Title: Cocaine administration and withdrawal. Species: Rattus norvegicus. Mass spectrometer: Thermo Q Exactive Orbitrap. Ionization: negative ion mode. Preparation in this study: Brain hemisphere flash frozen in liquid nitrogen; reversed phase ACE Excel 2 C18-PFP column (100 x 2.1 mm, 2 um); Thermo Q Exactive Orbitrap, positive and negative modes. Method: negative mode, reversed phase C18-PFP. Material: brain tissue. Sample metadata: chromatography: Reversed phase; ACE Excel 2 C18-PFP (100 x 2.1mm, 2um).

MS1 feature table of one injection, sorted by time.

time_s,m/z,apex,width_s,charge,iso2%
40,990.4,2.7e4,3,-,-
40,464.9,2.7e4,2,-,-
40,589.9,2.6e4,3,-,-
40,457.8,2.6e4,2,-,-
40,741.8,2.6e4,4,-,-
40,313.0,2.5e4,3,-,-
40,911.5,2.5e4,2,-,-
40,818.8,2.5e4,3,-,-
40,817.4,2.4e4,3,-,-
40,946.1,2.4e4,3,-,-
40,807.5,2.4e4,2,-,-
40,717.7,2.4e4,4,-,-
40,837.8,2.4e4,3,1,-
40,355.1,2.4e4,6,-,-
40,564.0,2.3e4,2,-,-
40,556.8,2.3e4,3,-,-
40,458.8,2.3e4,3,-,-
40,785.3,2.3e4,5,-,-
40,804.2,2.3e4,5,-,-
40,636.9,2.3e4,3,-,-
40,949.1,2.3e4,2,-,-
40,650.9,2.2e4,2,-,-
40,901.2,2.2e4,2,-,-
40,900.2,2.1e4,3,-,-
40,732.1,2.1e4,3,-,-
40,662.8,2.1e4,3,-,-
40,479.6,2.1e4,5,-,-
40,845.7,2.0e4,4,-,-
40,844.6,2.0e4,3,-,-
40,794.8,2.0e4,2,-,-
40,560.0,2.0e4,2,-,-
40,598.8,2.0e4,4,-,-
40,497.9,2.0e4,3,-,-
40,547.0,1.9e4,5,-,-
40,866.6,1.9e4,3,-,-
40,572.1,1.9e4,3,-,-
40,552.8,1.8e4,6,-,-
40,704.1,1.8e4,3,1,-
40,581.9,1.8e4,4,-,-
40,659.9,1.8e4,3,-,-
40,418.8,1.8e4,3,-,-
40,880.6,1.7e4,4,-,-
40,575.8,1.7e4,2,-,-
40,693.7,1.7e4,4,-,-
40,532.0,1.7e4,2,-,-
40,514.8,1.7e4,2,-,-
40,695.4,1.7e4,4,-,-
40,536.0,1.7e4,4,-,-
40,507.8,1.7e4,3,-,-
40,507.1,1.6e4,3,-,-
40,456.0,1.6e4,3,-,-
40,158.0,1.6e4,3,-,-
40,505.9,1.6e4,4,-,-
40,630.8,1.6e4,3,-,-
40,981.5,1.3e4,3,-,-
40,570.0,1.2e4,4,-,-
40,639.9,1.2e4,3,-,-
40,183.1,4.0e4,4,-,-
40,252.0,3.8e4,4,-,-
40,861.8,3.7e4,3,-,-
40,781.9,3.5e4,2,1,-
40,482.8,3.4e4,3,-,-
40,274.1,3.3e4,4,-,-
40,493.1,3.2e4,4,-,-
40,676.9,3.1e4,3,-,-
40,748.8,3.0e4,2,-,-
40,297.0,2.9e4,2,-,-
40,302.2,2.9e4,6,-,-
40,722.8,2.8e4,3,-,-
40,738.8,2.7e4,3,-,-
40,452.9,2.7e4,3,-,-
40,423.0,2.7e4,3,-,-
40,666.5,2.6e4,2,-,-
40,882.7,2.6e4,2,-,-
40,856.1,2.6e4,2,-,-
40,686.0,2.6e4,3,-,-
40,592.9,2.5e4,3,-,-
40,480.7,2.5e4,2,-,-
40,490.9,2.5e4,1,-,-
40,676.0,2.4e4,3,-,-
40,725.8,2.4e4,3,-,-
40,466.1,2.3e4,2,-,-
40,415.9,2.3e4,3,-,-
40,488.8,2.3e4,4,-,-
40,527.8,2.3e4,5,-,-
40,638.3,2.2e4,2,-,-
40,490.0,2.2e4,4,-,-
40,483.8,2.1e4,4,-,-
40,546.1,2.1e4,4,-,-
40,426.7,2.1e4,2,-,-
40,764.6,2.1e4,3,-,-
40,673.8,2.1e4,3,-,-
40,499.7,2.1e4,3,-,-
40,858.4,2.0e4,3,-,-
40,729.6,2.0e4,3,-,-
40,424.1,1.9e4,4,-,-
40,517.7,1.9e4,3,-,-
40,936.0,1.9e4,3,-,-
40,687.0,1.9e4,5,-,-
40,536.7,1.9e4,2,-,-
40,406.0,1.9e4,4,-,-
40,440.0,1.9e4,3,-,-
40,653.8,1.9e4,4,-,-
40,712.8,1.9e4,2,-,-
40,531.1,1.9e4,3,-,-
40,731.5,1.8e4,4,-,-
40,509.9,1.8e4,3,-,-
40,967.2,1.8e4,3,-,-
40,384.0,1.8e4,4,-,-
40,865.7,1.7e4,3,-,-
40,656.8,1.7e4,3,-,-
40,834.6,1.7e4,2,-,-
40,806.0,1.7e4,3,-,-
40,577.9,1.6e4,4,-,-
40,558.9,1.6e4,5,-,-
40,560.9,1.6e4,4,-,-
40,612.0,1.6e4,3,-,-
40,482.0,1.5e4,4,-,-
40,235.1,1.5e4,4,-,-
40,454.9,1.5e4,4,-,-
40,895.7,1.4e4,4,-,-
40,615.8,1.4e4,3,-,-
40,752.5,1.3e4,3,-,-
40,793.9,1.3e4,2,-,-
40,617.8,1.3e4,4,-,-
40,907.6,1.3e4,2,-,-
41,388.1,3.9e4,3,-,-
41,431.9,3.7e4,3,-,-
41,442.9,3.4e4,4,-,-
41,987.0,2.8e4,2,1,-
41,130.0,2.8e4,3,-,-
41,211.1,2.6e4,4,-,-
41,778.8,2.6e4,4,-,-
41,956.2,2.5e4,3,-,-
41,828.8,2.5e4,3,-,-
41,848.4,2.3e4,2,-,-
41,627.6,2.2e4,2,-,-
41,720.1,2.1e4,4,-,-
41,443.9,2.0e4,3,-,-
41,740.9,2.0e4,3,-,-
41,893.8,1.9e4,4,-,-
41,464.0,1.9e4,3,-,-
41,860.7,1.8e4,3,-,-
41,212.1,1.8e4,4,-,-
41,621.4,1.8e4,3,-,-
41,745.4,1.8e4,3,-,-
41,256.1,1.8e4,3,-,-
41,842.8,1.7e4,2,-,-
41,526.0,1.6e4,3,-,-
41,582.9,1.6e4,4,-,-
41,754.9,1.6e4,4,-,-
41,641.0,1.6e4,4,-,-
41,457.0,1.5e4,4,-,-
41,266.2,1.4e4,3,-,-
41,728.7,1.3e4,4,-,-
41,576.9,1.3e4,3,-,-
41,231.1,4.3e4,3,-,-
41,381.0,4.2e4,2,-,-
41,93.1,4.1e4,2,-,-
41,105.1,4.1e4,3,-,-
41,403.1,4.0e4,3,-,-
41,131.1,3.9e4,5,-,-
41,411.0,3.9e4,2,-,-
41,441.9,3.6e4,4,-,-
41,542.8,3.2e4,3,-,-
41,148.2,2.8e4,1,-,-
41,941.5,2.8e4,5,-,-
41,362.0,2.3e4,4,-,-
41,629.1,2.3e4,5,-,-
41,683.8,2.2e4,3,-,-
41,600.0,2.2e4,2,-,-
41,561.7,2.1e4,2,-,-
41,698.4,2.1e4,3,-,-
41,461.1,1.8e4,4,-,-
41,494.9,1.7e4,4,-,-
41,440.9,1.7e4,5,-,-
41,812.7,1.6e4,3,-,-
41,312.0,1.5e4,4,-,-
41,389.9,1.2e4,2,-,-
41,149.1,3.8e4,3,-,-
41,436.9,3.5e4,2,-,-
41,219.0,3.0e4,2,-,-
41,116.2,2.9e4,2,-,-
41,410.0,2.6e4,3,-,-
41,321.0,2.2e4,3,-,-
41,869.2,1.9e4,2,-,-
41,203.1,1.9e4,2,-,-
41,408.0,1.8e4,2,-,-
41,223.0,1.7e4,4,-,-
41,330.1,1.7e4,2,-,-
41,254.1,1.7e4,2,-,-
41,159.1,1.6e4,1,-,-
41,701.0,1.6e4,2,-,-
41,106.1,1.5e4,2,-,-
41,177.0,1.5e4,2,-,-
41,965.0,1.4e4,3,-,-
41,555.9,1.1e4,2,-,-
42,350.3,4.4e4,2,-,-
42,222.1,4.1e4,3,-,-
42,209.1,3.3e4,1,-,-
